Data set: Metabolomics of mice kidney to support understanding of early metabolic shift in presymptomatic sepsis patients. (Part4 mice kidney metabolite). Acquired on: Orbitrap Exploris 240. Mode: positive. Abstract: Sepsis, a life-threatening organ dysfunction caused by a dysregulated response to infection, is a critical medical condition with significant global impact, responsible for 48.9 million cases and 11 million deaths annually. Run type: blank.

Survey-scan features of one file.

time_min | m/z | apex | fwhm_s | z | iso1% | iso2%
7.84 | 237.157 | 7.3e5 | 3 | - | - | -
7.84 | 308.170 | 6.1e5 | 4 | - | - | -
7.85 | 81.070 | 5.7e5 | 4 | - | - | -
7.87 | 158.154 | 4.8e6 | 3 | 1 | 10 | -
7.87 | 317.244 | 6.5e5 | 3 | - | - | -
7.88 | 176.989 | 5.6e5 | 3 | - | - | -
7.89 | 327.008 | 1.8e7 | 3 | 1 | 10 | 97
7.89 | 251.000 | 6.1e6 | 3 | 1 | 7 | 64
7.89 | 331.002 | 5.6e6 | 3 | 1 | 9 | 10
7.89 | 174.992 | 1.7e6 | 3 | - | - | -
7.89 | 534.255 | 1.2e6 | 3 | - | - | -
7.89 | 254.994 | 6.3e5 | 3 | - | - | -
7.89 | 348.990 | 6.1e5 | 3 | - | - | -
7.89 | 350.987 | 5.7e5 | 3 | - | - | -
7.89 | 98.984 | 5.4e5 | 3 | - | - | -
7.90 | 392.228 | 5.4e5 | 3 | - | - | -
7.92 | 87.080 | 2.7e7 | 6 | - | - | -
7.93 | 202.180 | 7.8e5 | 3 | - | - | -
7.93 | 242.212 | 5.0e5 | 3 | - | - | -
7.95 | 73.065 | 7.9e6 | 30 | - | - | -
7.95 | 620.292 | 8.5e5 | 3 | - | - | -
7.96 | 225.149 | 1.4e6 | 3 | - | - | -
7.97 | 239.162 | 6.9e6 | 3 | 1 | 13 | -
7.97 | 83.085 | 5.6e6 | 3 | 1 | 7 | -
7.97 | 199.169 | 4.7e6 | 3 | 1 | 13 | -
7.97 | 81.070 | 1.4e6 | 3 | - | - | -
7.97 | 139.148 | 1.2e6 | 3 | - | - | -
7.97 | 309.204 | 6.9e5 | 5 | - | - | -
7.97 | 97.101 | 5.9e5 | 3 | - | - | -
8.00 | 87.080 | 2.9e7 | 14 | - | - | -
8.01 | 225.196 | 1.4e6 | 3 | - | - | -
8.01 | 209.154 | 1.2e6 | 3 | 1 | 14 | -
8.01 | 228.269 | 7.7e5 | 3 | - | - | -
8.02 | 274.274 | 3.4e7 | 3 | 1 | 17 | 1
8.02 | 72.081 | 5.3e6 | 28 | - | - | -
8.02 | 371.241 | 1.3e6 | 61 | 1 | 22 | -
8.02 | 295.190 | 5.2e5 | 3 | - | - | -
8.03 | 299.062 | 6.5e5 | 7 | - | - | -
8.05 | 338.342 | 1.1e7 | 20 | 1 | 25 | 3
8.05 | 360.324 | 3.8e6 | 18 | 1 | 21 | -
8.06 | 88.084 | 1.7e6 | 80 | - | - | -
8.06 | 288.290 | 1.1e6 | 7 | 1 | 18 | -
8.06 | 376.298 | 8.2e5 | 19 | - | - | -
8.06 | 227.201 | 7.9e5 | 3 | - | - | -
8.07 | 415.212 | 2.8e7 | 3 | 1 | 26 | 4
8.07 | 432.238 | 1.6e7 | 3 | 1 | 27 | 5
8.07 | 302.269 | 1.6e6 | 3 | 1 | 18 | -
8.07 | 119.085 | 1.4e6 | 3 | - | - | -
8.07 | 446.254 | 1.2e6 | 3 | 1 | 27 | -
8.07 | 437.194 | 9.9e5 | 3 | 1 | 28 | -
8.07 | 281.138 | 5.9e5 | 3 | - | - | -
8.07 | 460.270 | 5.2e5 | 3 | - | - | -
8.08 | 249.206 | 1.5e6 | 5 | 1 | 14 | -
8.08 | 620.364 | 4.8e5 | 3 | - | - | -
8.11 | 230.248 | 7.1e5 | 3 | - | - | -
8.11 | 214.253 | 4.9e5 | 4 | - | - | -
8.13 | 287.269 | 8.9e6 | 3 | 1 | 17 | 2
8.13 | 231.159 | 3.3e6 | 3 | 1 | 14 | -
8.13 | 171.102 | 2.1e6 | 3 | - | - | -
8.13 | 129.055 | 7.7e5 | 3 | - | - | -
8.13 | 189.112 | 7.3e5 | 3 | - | - | -
8.13 | 430.347 | 5.9e5 | 3 | - | - | -
8.14 | 101.096 | 5.6e6 | 11 | - | - | -
8.14 | 288.290 | 3.7e6 | 3 | 1 | 19 | -
8.14 | 227.164 | 2.2e6 | 4 | 1 | 13 | -
8.14 | 209.154 | 1.7e6 | 3 | 1 | 15 | -
8.14 | 249.146 | 1.0e6 | 3 | - | - | -
8.14 | 706.329 | 5.2e5 | 3 | - | - | -
8.15 | 256.227 | 2.7e6 | 3 | 1 | 17 | -
8.15 | 221.117 | 1.4e6 | 3 | - | - | -
8.15 | 278.209 | 1.3e6 | 3 | 1 | 15 | -
8.15 | 277.180 | 9.7e5 | 3 | - | - | -
8.15 | 310.235 | 9.3e5 | 3 | - | - | -
8.16 | 172.170 | 1.8e6 | 3 | - | - | -
8.16 | 290.269 | 1.2e6 | 3 | 1 | 16 | -
8.17 | 101.096 | 6.0e6 | 5 | - | - | -
8.22 | 279.102 | 1.4e7 | 3 | 1 | 19 | 2
8.22 | 251.070 | 3.6e6 | 4 | 1 | 18 | -
8.22 | 347.125 | 1.4e6 | 5 | 1 | 21 | -
8.22 | 311.128 | 5.5e5 | 4 | - | - | -
8.24 | 149.023 | 1.4e6 | 5 | 1 | 8 | -
8.24 | 177.055 | 8.0e5 | 3 | - | - | -
8.25 | 239.162 | 9.9e5 | 4 | 1 | 12 | -
8.25 | 111.117 | 8.8e5 | 5 | - | - | -
8.25 | 263.082 | 5.8e5 | 3 | - | - | -
8.26 | 87.080 | 2.7e7 | 16 | - | - | -
8.26 | 73.065 | 7.5e6 | 11 | - | - | -
8.26 | 325.144 | 5.4e6 | 3 | 1 | 20 | -
8.26 | 579.362 | 2.1e6 | 4 | - | - | -
8.26 | 535.335 | 2.1e6 | 3 | 2 | 65 | -
8.26 | 69.070 | 1.3e6 | 47 | - | - | -
8.26 | 229.143 | 7.6e5 | 3 | - | - | -
8.26 | 304.300 | 7.5e5 | 3 | - | - | -
8.26 | 558.352 | 5.7e5 | 3 | - | - | -
8.27 | 223.064 | 9.7e6 | 3 | - | - | -
8.27 | 297.083 | 4.2e6 | 3 | - | - | -
8.27 | 337.075 | 2.1e6 | 3 | 1 | 22 | -
8.27 | 513.322 | 1.9e6 | 3 | 2 | 55 | -
8.27 | 491.309 | 1.7e6 | 3 | 2 | 56 | -
8.27 | 315.093 | 1.6e6 | 3 | 1 | 25 | -
8.27 | 469.296 | 1.3e6 | 3 | 2 | 57 | -
8.27 | 224.062 | 1.3e6 | 3 | - | - | -
8.27 | 299.062 | 1.2e6 | 3 | - | - | -
8.27 | 225.061 | 1.0e6 | 3 | - | - | -
8.27 | 332.120 | 1.0e6 | 3 | 1 | 24 | -
8.27 | 298.082 | 9.3e5 | 3 | - | - | -
8.27 | 430.888 | 5.5e5 | 3 | - | - | -
8.28 | 288.290 | 1.6e6 | 3 | 1 | 17 | -
8.28 | 447.283 | 8.2e5 | 3 | 2 | 53 | -
8.28 | 268.227 | 7.4e5 | 3 | - | - | -
8.28 | 744.454 | 5.5e5 | 3 | - | - | -
8.28 | 425.270 | 5.2e5 | 3 | - | - | -
8.29 | 700.427 | 6.2e5 | 3 | - | - | -
8.29 | 656.401 | 4.9e5 | 3 | - | - | -
8.31 | 667.414 | 9.0e5 | 3 | 2 | 70 | -
8.31 | 325.201 | 5.7e5 | 3 | - | - | -
8.33 | 101.096 | 5.6e6 | 15 | - | - | -
8.33 | 601.375 | 3.2e6 | 3 | 2 | 62 | -
8.33 | 623.388 | 2.5e6 | 3 | 2 | 65 | -
8.33 | 645.401 | 1.5e6 | 4 | 2 | 63 | -
8.34 | 557.348 | 4.1e6 | 3 | 2 | 64 | -
8.34 | 579.361 | 3.4e6 | 4 | 2 | 65 | -
8.34 | 249.183 | 1.0e6 | 4 | 1 | 17 | 13
8.34 | 209.190 | 6.9e5 | 5 | 1 | 14 | -
8.34 | 191.179 | 6.5e5 | 5 | - | - | -
8.35 | 535.335 | 4.8e6 | 3 | 2 | 56 | -
8.35 | 513.322 | 4.3e6 | 3 | 2 | 56 | -
8.35 | 327.078 | 2.6e6 | 3 | 1 | 18 | -
8.35 | 310.201 | 7.1e5 | 3 | - | - | -
8.36 | 491.309 | 4.1e6 | 3 | 2 | 53 | -
8.36 | 469.296 | 3.3e6 | 3 | 2 | 60 | -
8.36 | 447.283 | 2.9e6 | 3 | 2 | 39 | -
8.36 | 294.206 | 1.1e6 | 3 | - | - | -
8.36 | 876.532 | 1.0e6 | 3 | 1 | 55 | -
8.36 | 920.558 | 6.3e5 | 3 | 1 | 58 | -
8.36 | 221.117 | 5.2e5 | 4 | - | - | -
8.37 | 744.453 | 2.5e6 | 3 | 1 | 38 | 9
8.37 | 788.480 | 2.1e6 | 3 | 1 | 46 | 11
8.37 | 231.159 | 1.6e6 | 3 | 1 | 12 | -
8.37 | 425.270 | 1.6e6 | 3 | 2 | 48 | -
8.37 | 832.506 | 1.4e6 | 3 | 1 | 46 | 13
8.37 | 175.096 | 8.5e5 | 3 | - | - | -
8.37 | 403.257 | 6.9e5 | 3 | 2 | 49 | -
8.37 | 101.023 | 5.1e5 | 3 | - | - | -
8.38 | 700.427 | 2.4e6 | 3 | 1 | 40 | 11
8.38 | 656.401 | 2.2e6 | 4 | 1 | 35 | 11
8.38 | 612.375 | 1.7e6 | 3 | 1 | 33 | -
8.38 | 568.348 | 1.3e6 | 3 | 1 | 33 | -
8.38 | 524.322 | 9.1e5 | 3 | 1 | 31 | -
8.39 | 309.206 | 1.8e6 | 3 | - | - | -
8.39 | 480.296 | 6.3e5 | 3 | 1 | 25 | -
8.40 | 345.275 | 2.7e6 | 3 | 1 | 21 | -
8.41 | 189.073 | 1.5e6 | 139 | - | - | -
8.44 | 239.164 | 1.8e6 | 3 | 1 | 14 | -
8.44 | 297.204 | 6.8e5 | 62 | - | - | -
8.44 | 183.102 | 5.1e5 | 4 | - | - | -
8.45 | 310.201 | 7.6e5 | 3 | 1 | 21 | -
8.47 | 301.249 | 5.7e5 | 3 | - | - | -
8.48 | 324.275 | 2.9e6 | 3 | 1 | 18 | -
8.48 | 291.196 | 1.1e6 | 3 | 1 | 18 | -
8.48 | 331.188 | 8.5e5 | 4 | 1 | 21 | -
8.49 | 343.296 | 3.1e6 | 3 | 1 | 19 | -
8.49 | 365.278 | 7.6e5 | 3 | - | - | -
8.51 | 299.162 | 3.8e6 | 3 | 1 | 19 | -
8.51 | 161.096 | 3.2e6 | 3 | 1 | 11 | -
8.51 | 277.180 | 2.6e6 | 3 | 1 | 18 | -
8.51 | 203.107 | 1.8e6 | 3 | 1 | 13 | -
8.51 | 221.117 | 1.2e6 | 4 | 1 | 16 | -
8.51 | 280.248 | 7.7e5 | 3 | - | - | -
8.51 | 263.222 | 4.9e5 | 3 | - | - | -
8.52 | 354.285 | 2.0e6 | 4 | 1 | 17 | -
8.52 | 238.144 | 6.1e5 | 3 | - | - | -
8.60 | 256.300 | 8.6e5 | 4 | 1 | 19 | -
8.61 | 235.169 | 1.1e6 | 4 | 1 | 17 | -
8.62 | 302.305 | 4.2e6 | 3 | 1 | 19 | -
8.67 | 245.175 | 6.4e6 | 3 | 1 | 14 | -
8.67 | 115.039 | 4.8e6 | 3 | 1 | 5 | -
8.67 | 171.102 | 3.0e6 | 3 | 1 | 9 | -
8.67 | 267.157 | 9.7e5 | 3 | 1 | 13 | -
8.67 | 129.055 | 6.2e5 | 3 | - | - | -
8.67 | 189.112 | 6.2e5 | 4 | - | - | -
8.67 | 87.044 | 5.8e5 | 4 | - | - | -
8.68 | 682.290 | 5.7e5 | 60 | - | - | -
8.69 | 297.242 | 5.4e5 | 4 | - | - | -
8.69 | 337.235 | 5.2e5 | 3 | - | - | -
8.69 | 332.280 | 5.0e5 | 3 | - | - | -
8.71 | 315.264 | 8.1e5 | 6 | 1 | 18 | -
8.75 | 212.201 | 5.0e5 | 4 | - | - | -
8.77 | 73.065 | 7.4e6 | 5 | - | - | -
8.77 | 249.185 | 3.3e6 | 4 | 1 | 17 | -
8.77 | 161.096 | 5.2e5 | 5 | - | - | -
8.78 | 677.335 | 5.6e5 | 55 | 1 | 23 | -
8.79 | 87.080 | 2.8e7 | 28 | - | - | -
8.79 | 101.096 | 5.4e6 | 17 | - | - | -
8.79 | 444.362 | 1.3e6 | 5 | 1 | 26 | -
8.79 | 91.737 | 9.6e5 | 2 | - | - | -
8.80 | 435.302 | 1.3e7 | 5 | 1 | 27 | 5
8.80 | 73.065 | 7.8e6 | 13 | - | - | -
8.80 | 451.276 | 1.1e6 | 5 | 1 | 28 | -
8.80 | 91.849 | 9.8e5 | 3 | - | - | -
